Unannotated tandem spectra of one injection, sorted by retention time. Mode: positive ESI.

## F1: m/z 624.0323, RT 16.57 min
mz:393.970 int:3
mz:415.970 int:2
mz:455.985 int:2
mz:475.992 int:3
mz:477.988 int:5
mz:540.005 int:12
mz:558.015 int:4
mz:622.029 int:100
mz:624.032 int:3

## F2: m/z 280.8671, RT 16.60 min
mz:113.967 int:20
mz:149.025 int:19
mz:156.889 int:31
mz:157.897 int:18
mz:158.928 int:17
mz:172.859 int:24
mz:174.874 int:23
mz:174.899 int:16
mz:188.914 int:16
mz:190.873 int:100
mz:191.872 int:15
mz:198.877 int:16
mz:200.865 int:68
mz:206.886 int:18
mz:208.883 int:83
mz:209.883 int:34
mz:211.899 int:16
mz:213.888 int:56
mz:218.873 int:28
mz:228.860 int:18
mz:231.901 int:17
mz:236.873 int:43

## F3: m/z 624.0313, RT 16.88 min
mz:393.970 int:3
mz:413.975 int:2
mz:455.987 int:3
mz:475.992 int:3
mz:477.987 int:5
mz:540.004 int:13
mz:558.015 int:4
mz:622.028 int:100
mz:624.030 int:2

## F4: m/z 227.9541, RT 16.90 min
mz:96.962 int:14
mz:97.967 int:26
mz:100.931 int:76
mz:101.939 int:16
mz:105.932 int:20
mz:113.965 int:22
mz:114.969 int:19
mz:117.933 int:26
mz:118.943 int:55
mz:119.946 int:19
mz:126.971 int:17
mz:128.937 int:23
mz:128.954 int:15
mz:135.943 int:31
mz:136.954 int:15
mz:141.957 int:45
mz:145.929 int:100
mz:163.940 int:60
mz:172.862 int:14
mz:181.951 int:15
mz:186.953 int:20
mz:190.880 int:14

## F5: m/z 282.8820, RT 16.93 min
mz:113.966 int:17
mz:119.864 int:17
mz:135.120 int:15
mz:164.868 int:23
mz:170.057 int:15
mz:170.913 int:21
mz:172.860 int:34
mz:179.850 int:16
mz:190.873 int:100
mz:194.902 int:17
mz:197.888 int:16
mz:208.884 int:36
mz:213.890 int:30
mz:217.784 int:14
mz:220.884 int:15
mz:225.887 int:15
mz:226.892 int:23
mz:231.894 int:28
mz:239.910 int:15
mz:243.920 int:17
mz:244.905 int:15
mz:249.907 int:16

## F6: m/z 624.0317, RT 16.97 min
mz:393.968 int:3
mz:455.985 int:2
mz:475.991 int:3
mz:477.987 int:5
mz:540.004 int:11
mz:558.014 int:3
mz:622.028 int:100
mz:624.032 int:2

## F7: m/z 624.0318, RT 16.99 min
mz:393.970 int:3
mz:413.976 int:2
mz:455.986 int:3
mz:475.992 int:3
mz:477.988 int:5
mz:540.004 int:12
mz:541.006 int:2
mz:558.014 int:4
mz:622.028 int:100
mz:624.032 int:2

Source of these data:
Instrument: maXis
Study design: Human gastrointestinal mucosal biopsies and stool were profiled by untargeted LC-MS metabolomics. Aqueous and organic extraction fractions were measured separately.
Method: aqueous extract, maXis
Run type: blank
Project: Human dataset
